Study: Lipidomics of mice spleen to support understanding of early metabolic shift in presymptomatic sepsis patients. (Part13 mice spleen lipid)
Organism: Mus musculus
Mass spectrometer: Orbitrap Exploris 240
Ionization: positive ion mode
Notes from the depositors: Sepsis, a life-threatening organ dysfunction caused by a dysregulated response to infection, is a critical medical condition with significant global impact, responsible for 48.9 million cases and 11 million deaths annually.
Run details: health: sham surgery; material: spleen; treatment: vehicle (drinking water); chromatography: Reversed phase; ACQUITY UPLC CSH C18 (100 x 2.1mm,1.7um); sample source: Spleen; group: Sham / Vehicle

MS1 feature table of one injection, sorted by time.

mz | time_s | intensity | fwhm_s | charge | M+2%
1198.810 | 459 | 5.2e5 | 7 | 2 | -
670.155 | 460 | 1.7e6 | 8 | - | -
399.264 | 460 | 7.2e5 | 8 | - | -
816.621 | 460 | 6.3e5 | 12 | - | -
910.510 | 460 | 6.2e5 | 11 | - | -
917.544 | 460 | 6.2e5 | 12 | - | -
725.167 | 460 | 4.3e5 | 3 | - | -
742.154 | 460 | 3.8e5 | 5 | - | -
746.195 | 460 | 8.9e5 | 6 | - | -
746.256 | 460 | 6.2e5 | 8 | 1 | -
801.155 | 460 | 3.0e5 | 5 | - | -
818.277 | 461 | 2.1e6 | 9 | 1 | 62
781.188 | 461 | 1.2e6 | 8 | 1 | 72
802.245 | 461 | 4.5e5 | 4 | - | -
702.211 | 461 | 3.5e5 | 3 | - | -
536.166 | 461 | 3.1e5 | 4 | - | -
797.161 | 461 | 1.6e6 | 6 | 1 | 66
552.498 | 462 | 6.3e5 | 15 | 1 | -
866.531 | 462 | 2.4e5 | 5 | - | -
690.508 | 463 | 7.5e5 | 9 | 1 | -
803.249 | 463 | 3.0e5 | 2 | - | -
884.617 | 465 | 2.7e5 | 12 | 1 | -
597.557 | 465 | 2.1e5 | 8 | - | -
724.529 | 466 | 4.6e5 | 9 | 1 | -
718.595 | 467 | 5.4e5 | 9 | - | -
710.511 | 467 | 3.6e5 | 10 | - | -
222.113 | 467 | 2.2e5 | 18 | - | -
743.282 | 468 | 3.7e5 | 7 | - | -
689.216 | 468 | 2.2e5 | 7 | - | -
721.164 | 468 | 2.2e5 | 9 | - | -
728.267 | 469 | 1.8e6 | 7 | 1 | 48
810.524 | 469 | 4.5e5 | 8 | 1 | -
955.756 | 469 | 2.9e5 | 7 | 1 | -
826.555 | 469 | 2.8e5 | 10 | - | -
717.590 | 469 | 1.3e6 | 9 | - | -
687.219 | 469 | 5.9e5 | 12 | - | -
445.120 | 469 | 5.0e5 | 7 | - | -
826.491 | 469 | 2.8e5 | 8 | - | -
869.541 | 469 | 2.5e5 | 11 | - | -
714.250 | 469 | 2.3e5 | 12 | - | -
742.282 | 470 | 5.1e5 | 7 | - | -
688.216 | 470 | 4.8e5 | 12 | - | -
704.559 | 470 | 3.1e5 | 9 | - | -
941.229 | 470 | 2.3e5 | 9 | 1 | -
908.293 | 471 | 7.0e5 | 8 | - | -
593.159 | 471 | 6.0e5 | 7 | 1 | 42
894.275 | 471 | 5.0e5 | 7 | 1 | 63
411.770 | 471 | 3.7e5 | 9 | 2 | -
690.543 | 471 | 2.9e5 | 8 | 1 | -
836.198 | 471 | 2.8e5 | 9 | 1 | 64
536.504 | 471 | 2.5e5 | 8 | - | -
372.102 | 471 | 2.4e5 | 12 | - | -
558.486 | 471 | 2.2e5 | 8 | - | -
852.230 | 471 | 2.2e6 | 8 | 1 | 64
856.583 | 471 | 1.5e6 | 7 | 1 | 16
820.585 | 471 | 1.4e6 | 7 | 1 | 21
868.539 | 471 | 5.7e5 | 11 | - | -
968.258 | 471 | 3.5e5 | 7 | - | -
943.556 | 471 | 2.6e5 | 8 | - | -
968.541 | 471 | 2.5e5 | 9 | - | -
891.545 | 471 | 2.3e5 | 6 | - | -
857.186 | 471 | 2.3e5 | 8 | 1 | 96
847.457 | 471 | 2.2e5 | 8 | - | -
822.541 | 472 | 2.2e6 | 7 | 1 | 21
224.128 | 472 | 1.0e6 | 413 | 1 | -
880.261 | 472 | 6.9e5 | 9 | 1 | 78
909.294 | 472 | 6.7e5 | 8 | 1 | 37
912.198 | 472 | 6.3e5 | 8 | 1 | 86
816.596 | 472 | 5.5e5 | 9 | 1 | -
1480.040 | 472 | 2.8e5 | 7 | 1 | 54
807.068 | 472 | 2.7e5 | 6 | - | -
873.162 | 472 | 2.3e5 | 9 | 1 | 76
817.193 | 472 | 2.2e5 | 7 | - | -
762.504 | 473 | 1.5e6 | 9 | 1 | -
874.557 | 473 | 5.0e5 | 7 | 1 | -
774.544 | 473 | 4.0e5 | 11 | - | -
762.600 | 473 | 3.5e5 | 7 | 1 | -
940.545 | 473 | 2.8e5 | 9 | - | -
824.473 | 473 | 2.5e5 | 9 | 1 | -
782.030 | 473 | 2.1e5 | 8 | - | -
816.550 | 473 | 8.9e5 | 7 | 1 | 19
872.555 | 473 | 4.3e5 | 7 | 1 | -
813.609 | 473 | 3.9e5 | 8 | 1 | -
775.549 | 473 | 3.3e5 | 7 | - | -
969.262 | 473 | 2.3e5 | 8 | - | -
846.457 | 474 | 2.5e5 | 7 | - | -
766.576 | 474 | 2.2e5 | 7 | - | -
778.473 | 475 | 3.7e5 | 9 | 1 | -
842.634 | 475 | 3.7e5 | 9 | - | -
940.227 | 475 | 3.5e5 | 12 | - | -
843.637 | 475 | 3.5e5 | 9 | - | -
883.262 | 475 | 3.3e5 | 9 | - | -
388.254 | 475 | 2.5e5 | 18 | - | -
371.241 | 475 | 4.0e5 | 17 | - | -
814.568 | 477 | 2.9e5 | 5 | - | -
716.523 | 477 | 4.8e5 | 11 | - | -
526.432 | 477 | 2.7e5 | 18 | - | -
860.615 | 479 | 1.2e6 | 7 | - | -
761.202 | 479 | 6.7e5 | 7 | - | -
748.529 | 479 | 4.7e5 | 8 | - | -
248.059 | 480 | 3.8e5 | 3 | - | -
288.922 | 480 | 2.6e5 | 5 | - | -
965.297 | 480 | 2.4e6 | 10 | - | -
225.043 | 480 | 1.3e6 | 7 | - | -
941.285 | 480 | 8.3e5 | 9 | - | -
1024.342 | 480 | 6.5e5 | 8 | - | -
227.451 | 480 | 5.1e5 | 3 | - | -
1221.204 | 480 | 4.1e5 | 8 | - | -
463.130 | 480 | 3.1e5 | 3 | - | -
970.320 | 481 | 2.4e6 | 6 | 1 | -
308.026 | 481 | 1.1e6 | 7 | - | -
1222.200 | 481 | 9.5e5 | 8 | 1 | -
1165.139 | 481 | 6.2e5 | 8 | 1 | 65
389.397 | 481 | 5.2e5 | 6 | - | -
341.018 | 481 | 4.8e5 | 8 | - | -
878.283 | 482 | 1.2e6 | 9 | - | -
445.120 | 482 | 1.1e6 | 9 | - | -
357.067 | 482 | 9.7e5 | 4 | - | -
975.280 | 482 | 9.1e5 | 7 | 1 | -
861.619 | 482 | 7.6e5 | 10 | - | -
925.080 | 482 | 7.5e5 | 9 | - | -
925.368 | 482 | 2.6e6 | 9 | 1 | -
925.114 | 482 | 1.6e6 | 8 | 1 | 47
653.124 | 482 | 1.6e6 | 9 | 1 | -
371.101 | 482 | 1.5e6 | 8 | - | -
231.071 | 482 | 1.0e6 | 8 | - | -
231.321 | 482 | 9.0e5 | 7 | - | -
906.314 | 482 | 8.0e5 | 6 | 1 | -
932.214 | 482 | 7.5e5 | 7 | - | -
231.820 | 482 | 6.2e5 | 7 | - | -
231.814 | 482 | 4.9e5 | 4 | - | -
1025.337 | 482 | 4.2e5 | 5 | - | -
268.978 | 483 | 2.2e6 | 7 | - | -
949.195 | 483 | 1.9e6 | 8 | 1 | -
938.286 | 483 | 1.9e6 | 9 | 1 | 75
925.427 | 483 | 1.6e6 | 8 | - | -
926.426 | 483 | 1.6e6 | 8 | - | -
429.089 | 483 | 1.5e6 | 8 | 1 | -
834.225 | 483 | 1.1e6 | 9 | 1 | -
880.281 | 483 | 9.7e5 | 4 | - | -
909.248 | 483 | 8.8e5 | 7 | 1 | 62
819.209 | 483 | 8.7e5 | 8 | - | -
950.284 | 483 | 7.6e5 | 10 | - | -
231.571 | 483 | 7.3e5 | 9 | - | -
231.064 | 483 | 6.5e5 | 7 | - | -
760.202 | 483 | 6.4e5 | 12 | - | -
227.449 | 483 | 6.1e5 | 9 | - | -
818.213 | 484 | 8.8e5 | 7 | - | -
223.064 | 484 | 6.4e5 | 9 | - | -
266.999 | 484 | 5.0e5 | 8 | - | -
893.300 | 484 | 4.0e5 | 6 | - | -
996.307 | 484 | 3.7e5 | 8 | - | -
285.010 | 484 | 1.5e6 | 9 | - | -
356.070 | 484 | 1.4e6 | 9 | - | -
203.086 | 485 | 2.2e6 | 7 | - | -
879.283 | 485 | 9.9e5 | 9 | - | -
655.123 | 485 | 7.4e5 | 10 | - | -
959.299 | 485 | 5.9e5 | 10 | - | -
804.489 | 485 | 4.9e5 | 14 | - | -
281.052 | 485 | 3.7e5 | 12 | - | -
833.224 | 486 | 1.3e6 | 7 | - | -
906.607 | 486 | 9.0e5 | 7 | 1 | -
892.295 | 486 | 6.1e5 | 10 | - | -
788.516 | 486 | 1.3e6 | 8 | 1 | -
744.260 | 486 | 2.8e5 | 6 | - | -
796.584 | 487 | 1.9e6 | 9 | 1 | 20
717.563 | 487 | 3.3e5 | 3 | - | -
826.702 | 488 | 3.3e5 | 4 | - | -
885.259 | 489 | 9.1e5 | 8 | - | -
526.431 | 489 | 3.1e5 | 78 | - | -
775.595 | 490 | 2.6e6 | 10 | 1 | 11
692.559 | 490 | 2.4e6 | 9 | 1 | 15
791.572 | 490 | 6.5e5 | 8 | - | -
746.154 | 490 | 5.2e5 | 6 | - | -
747.153 | 490 | 4.4e5 | 6 | 1 | -
867.247 | 491 | 5.8e5 | 6 | 1 | 44
879.243 | 491 | 5.6e5 | 6 | - | -
866.246 | 491 | 4.9e5 | 8 | - | -
886.259 | 491 | 3.3e5 | 6 | - | -
878.244 | 491 | 3.2e5 | 9 | - | -
782.074 | 491 | 2.2e5 | 7 | - | -
899.275 | 492 | 4.0e5 | 6 | - | -
878.157 | 492 | 3.0e5 | 8 | 1 | -
812.545 | 492 | 2.3e5 | 8 | - | -
745.151 | 492 | 7.2e5 | 5 | - | -
840.587 | 493 | 6.9e5 | 10 | 1 | -
795.607 | 493 | 2.1e5 | 16 | - | -
1165.138 | 494 | 9.8e5 | 9 | 1 | 67
832.582 | 494 | 6.5e5 | 9 | 1 | -
830.566 | 494 | 3.1e5 | 8 | 1 | -
813.610 | 494 | 5.1e5 | 9 | - | -
738.505 | 494 | 4.8e5 | 8 | 1 | -
1220.200 | 494 | 4.8e5 | 9 | 1 | -
647.459 | 494 | 2.9e5 | 6 | 1 | -
792.553 | 495 | 1.2e6 | 10 | 1 | 20
1164.138 | 495 | 8.1e5 | 8 | - | -
822.540 | 495 | 6.5e5 | 7 | 1 | -
804.531 | 495 | 5.3e5 | 7 | 1 | -
1193.167 | 495 | 2.6e5 | 8 | 1 | -
468.390 | 495 | 2.6e5 | 56 | - | -
432.280 | 495 | 2.5e5 | 59 | - | -
780.552 | 495 | 2.2e5 | 13 | 1 | -
806.568 | 495 | 2.7e6 | 10 | 1 | -
788.557 | 495 | 2.0e6 | 7 | 1 | 13
741.195 | 495 | 1.4e6 | 9 | 1 | -
744.196 | 495 | 3.4e5 | 8 | - | -
781.188 | 495 | 2.6e5 | 8 | 1 | -
868.538 | 495 | 2.5e5 | 7 | - | -
1464.042 | 495 | 2.2e5 | 5 | 1 | -
1223.200 | 496 | 4.2e5 | 7 | 1 | -
804.264 | 497 | 2.0e6 | 7 | 1 | 46
821.617 | 497 | 8.3e5 | 11 | 1 | 11
818.278 | 497 | 6.4e5 | 10 | 1 | 58
1496.047 | 497 | 3.8e5 | 6 | - | -
832.477 | 497 | 2.7e5 | 6 | 1 | -
1192.167 | 497 | 2.3e5 | 9 | - | -
1195.167 | 497 | 2.2e5 | 7 | - | -
1162.231 | 497 | 3.1e5 | 10 | 1 | 52
716.558 | 497 | 3.0e5 | 10 | - | -
986.220 | 497 | 2.6e5 | 14 | 1 | 88
770.510 | 498 | 2.1e6 | 9 | 1 | 14
743.196 | 498 | 7.7e5 | 8 | - | -
1104.171 | 498 | 6.3e5 | 9 | 1 | 106
854.462 | 498 | 3.8e5 | 9 | 1 | 20
236.168 | 498 | 2.6e5 | 14 | - | -
1161.233 | 498 | 2.4e5 | 7 | - | -
786.477 | 499 | 7.6e5 | 9 | 1 | 25
913.210 | 499 | 6.1e5 | 9 | - | -
792.493 | 499 | 4.3e5 | 10 | 1 | -
1497.052 | 499 | 3.8e5 | 7 | 1 | -
832.295 | 499 | 3.1e5 | 7 | 1 | 56
911.636 | 499 | 2.1e5 | 8 | - | -
910.218 | 499 | 1.1e6 | 8 | 1 | -
546.486 | 499 | 3.4e5 | 8 | 1 | -
524.504 | 501 | 5.8e5 | 7 | 1 | -
506.493 | 501 | 4.9e5 | 7 | 1 | -
914.203 | 501 | 3.1e5 | 10 | 1 | 29
966.287 | 501 | 3.0e5 | 5 | - | -
967.290 | 501 | 2.9e5 | 8 | - | -
970.258 | 501 | 2.8e5 | 11 | 1 | -
910.632 | 501 | 2.6e5 | 9 | - | -
700.235 | 501 | 1.6e6 | 8 | 1 | 45
860.617 | 501 | 9.2e5 | 11 | 1 | 18
968.267 | 501 | 3.7e5 | 9 | - | -
940.229 | 501 | 2.6e5 | 11 | 1 | 86
969.259 | 503 | 2.9e5 | 11 | - | -
836.198 | 505 | 3.4e5 | 13 | 1 | 74
778.538 | 507 | 5.4e5 | 9 | 1 | -
864.230 | 507 | 2.2e5 | 11 | 1 | 60
814.560 | 508 | 2.3e6 | 10 | 1 | 14
792.553 | 508 | 1.1e6 | 9 | 1 | 17
838.560 | 508 | 8.7e5 | 9 | 1 | 15
638.270 | 509 | 2.1e6 | 7 | 1 | 34
966.309 | 509 | 2.6e5 | 14 | 1 | -
836.543 | 509 | 2.3e5 | 11 | 1 | -
702.211 | 509 | 2.2e5 | 7 | 1 | -
764.521 | 509 | 4.0e5 | 10 | 1 | -
777.551 | 509 | 2.2e5 | 13 | - | -
774.584 | 510 | 2.5e5 | 7 | - | -
796.528 | 512 | 4.5e5 | 13 | 1 | 14
844.622 | 513 | 3.1e5 | 11 | 1 | 17
596.169 | 515 | 1.5e6 | 8 | 1 | 42
822.600 | 515 | 7.5e5 | 14 | 1 | -
779.615 | 517 | 3.3e5 | 8 | 1 | -
724.528 | 518 | 5.1e5 | 9 | 1 | -
742.575 | 519 | 1.6e6 | 11 | 1 | -
790.572 | 519 | 1.0e6 | 10 | 1 | -
852.544 | 519 | 2.2e5 | 9 | 1 | -
954.154 | 521 | 2.4e6 | 9 | 1 | 88
1010.216 | 521 | 1.0e6 | 9 | 1 | 91
982.185 | 521 | 1.0e6 | 9 | 1 | 85
996.201 | 521 | 5.7e5 | 8 | 1 | 78
913.216 | 521 | 2.5e5 | 13 | 1 | -
975.082 | 521 | 2.4e5 | 8 | 1 | 96
750.544 | 522 | 2.1e6 | 9 | 1 | 15
1074.288 | 522 | 3.2e5 | 9 | - | -
282.905 | 522 | 2.6e5 | 37 | - | -
880.261 | 522 | 2.3e5 | 11 | 1 | 83
1075.288 | 523 | 3.4e5 | 9 | 1 | 63
700.235 | 523 | 1.3e6 | 14 | 1 | 44
852.231 | 523 | 4.2e5 | 10 | 1 | 77
875.182 | 523 | 3.8e5 | 8 | 1 | 82
910.218 | 524 | 5.5e5 | 13 | 1 | 82
711.566 | 529 | 5.4e5 | 9 | 1 | 13
878.560 | 530 | 3.1e5 | 7 | 1 | -
766.538 | 531 | 1.6e6 | 11 | 1 | -
760.200 | 531 | 3.2e5 | 8 | 1 | 60
932.623 | 531 | 5.4e5 | 8 | 1 | 18
852.248 | 532 | 2.6e5 | 14 | - | -
674.511 | 533 | 2.2e5 | 11 | 1 | -
742.538 | 534 | 1.4e6 | 11 | 1 | -
797.616 | 535 | 2.7e6 | 15 | - | -
794.507 | 535 | 5.0e5 | 14 | 1 | -
1133.202 | 536 | 8.4e5 | 9 | 1 | 63
800.559 | 536 | 6.8e5 | 10 | 1 | -
1146.216 | 536 | 3.2e5 | 9 | 1 | 86
912.201 | 536 | 2.4e5 | 5 | 1 | 66
242.121 | 536 | 2.1e5 | 55 | - | -
888.639 | 537 | 6.2e5 | 9 | - | -
908.612 | 537 | 2.6e5 | 7 | - | -
830.462 | 537 | 6.1e5 | 9 | 1 | -
371.240 | 537 | 5.4e5 | 14 | - | -
892.432 | 537 | 2.6e5 | 10 | 1 | -
762.477 | 538 | 1.2e6 | 10 | 1 | 15
1161.233 | 539 | 1.7e6 | 10 | 1 | 63
1160.232 | 539 | 1.3e6 | 11 | - | -
1132.201 | 539 | 6.1e5 | 9 | - | -
808.480 | 539 | 4.9e5 | 9 | 1 | -
236.168 | 539 | 3.1e5 | 14 | - | -
743.501 | 539 | 2.7e5 | 6 | 2 | -
1470.026 | 539 | 2.5e5 | 8 | 1 | 67
583.509 | 539 | 2.3e5 | 9 | - | -
848.557 | 539 | 7.6e5 | 8 | 1 | 22
768.495 | 539 | 6.1e5 | 9 | 1 | -
734.614 | 539 | 4.8e5 | 3 | - | -
842.604 | 539 | 3.4e5 | 7 | 1 | -
744.503 | 539 | 2.5e5 | 5 | - | -
889.642 | 539 | 2.2e5 | 6 | - | -
956.280 | 541 | 5.4e5 | 8 | - | -
1455.126 | 541 | 2.2e5 | 5 | 1 | -
753.586 | 541 | 1.8e6 | 9 | 1 | 13
766.573 | 541 | 1.4e6 | 12 | 1 | -
702.213 | 541 | 2.3e5 | 17 | - | -
856.583 | 542 | 2.2e6 | 9 | 1 | 20
798.600 | 542 | 1.4e6 | 16 | 1 | -
982.313 | 542 | 8.0e5 | 7 | - | -
1101.267 | 542 | 4.8e5 | 4 | 1 | 58
968.294 | 542 | 4.2e5 | 6 | - | -
954.153 | 542 | 2.2e5 | 7 | - | -
926.251 | 543 | 2.6e6 | 7 | 1 | 71
1046.204 | 543 | 2.0e6 | 14 | 1 | -
891.212 | 543 | 2.0e6 | 9 | 1 | 74
983.314 | 543 | 8.4e5 | 6 | 1 | 52
954.282 | 543 | 6.0e5 | 8 | 1 | -
801.161 | 543 | 4.3e5 | 6 | - | -
806.568 | 543 | 3.5e5 | 10 | - | -
1148.300 | 543 | 2.8e5 | 3 | - | -
714.250 | 543 | 1.0e6 | 8 | 1 | 49
872.556 | 543 | 6.4e5 | 8 | 1 | -
910.221 | 543 | 5.2e5 | 10 | - | -
909.228 | 543 | 5.0e5 | 7 | - | -
803.161 | 543 | 2.8e5 | 4 | - | -
1072.233 | 543 | 2.3e5 | 5 | - | -
1044.203 | 544 | 1.8e6 | 14 | 1 | -
911.220 | 544 | 5.1e5 | 9 | 1 | -
1475.069 | 544 | 4.3e5 | 8 | - | -
704.559 | 544 | 3.7e5 | 6 | - | -
1076.287 | 545 | 3.3e5 | 6 | - | -
1481.071 | 545 | 3.1e5 | 4 | - | -
512.416 | 545 | 2.8e5 | 17 | - | -
222.113 | 545 | 2.7e5 | 60 | - | -
1458.088 | 545 | 1.6e6 | 7 | 1 | 43
792.554 | 545 | 1.3e6 | 9 | - | -
969.299 | 545 | 4.2e5 | 6 | - | -
1474.062 | 546 | 6.5e5 | 7 | - | -
854.516 | 546 | 3.8e5 | 13 | - | -
1048.202 | 547 | 7.2e5 | 16 | 1 | -
386.762 | 548 | 1.1e6 | 7 | - | -
793.555 | 548 | 7.1e5 | 7 | - | -
1185.307 | 548 | 6.7e5 | 7 | - | -
788.535 | 548 | 4.2e5 | 4 | - | -
389.397 | 548 | 3.9e5 | 52 | - | -
792.625 | 548 | 3.8e5 | 5 | - | -
745.559 | 548 | 2.5e6 | 8 | 2 | -
757.052 | 548 | 1.8e6 | 8 | - | -
1112.838 | 548 | 1.5e6 | 7 | 2 | -
1490.115 | 548 | 1.2e6 | 7 | 1 | -
759.569 | 548 | 1.1e6 | 12 | - | -
787.539 | 548 | 7.8e5 | 7 | 2 | -
761.533 | 548 | 6.9e5 | 7 | 2 | -
1154.318 | 548 | 5.0e5 | 8 | - | -
892.537 | 548 | 4.4e5 | 14 | - | -
788.493 | 548 | 3.3e5 | 16 | - | -
757.519 | 548 | 2.5e5 | 5 | - | -
768.553 | 549 | 1.7e6 | 9 | 1 | -
1120.323 | 549 | 1.4e6 | 5 | 2 | -
203.086 | 549 | 1.2e6 | 9 | - | -
807.661 | 549 | 1.1e6 | 10 | 1 | -
735.461 | 549 | 1.0e6 | 10 | - | -
1123.333 | 549 | 9.8e5 | 3 | 2 | -
1139.803 | 549 | 6.1e5 | 7 | - | -
886.512 | 549 | 5.9e5 | 12 | - | -
918.525 | 549 | 5.7e5 | 13 | - | -
823.634 | 549 | 5.3e5 | 13 | - | -
793.626 | 549 | 4.1e5 | 8 | - | -
227.451 | 549 | 3.9e5 | 11 | - | -
860.615 | 550 | 2.5e6 | 9 | 1 | -
818.524 | 550 | 1.8e6 | 12 | 1 | -
754.046 | 550 | 1.8e6 | 7 | - | -
824.542 | 550 | 1.1e6 | 13 | 1 | -
1146.329 | 550 | 1.1e6 | 6 | 2 | -
1479.124 | 550 | 4.3e5 | 5 | 2 | -
822.538 | 550 | 3.8e5 | 9 | - | -
238.099 | 550 | 2.1e5 | 37 | - | -
890.529 | 550 | 7.4e5 | 13 | - | -
1128.314 | 550 | 6.7e5 | 7 | 2 | -
841.527 | 550 | 6.6e5 | 12 | - | -
1487.605 | 550 | 6.2e5 | 5 | 2 | -
1162.808 | 550 | 5.8e5 | 9 | - | -
1154.817 | 550 | 5.5e5 | 7 | - | -
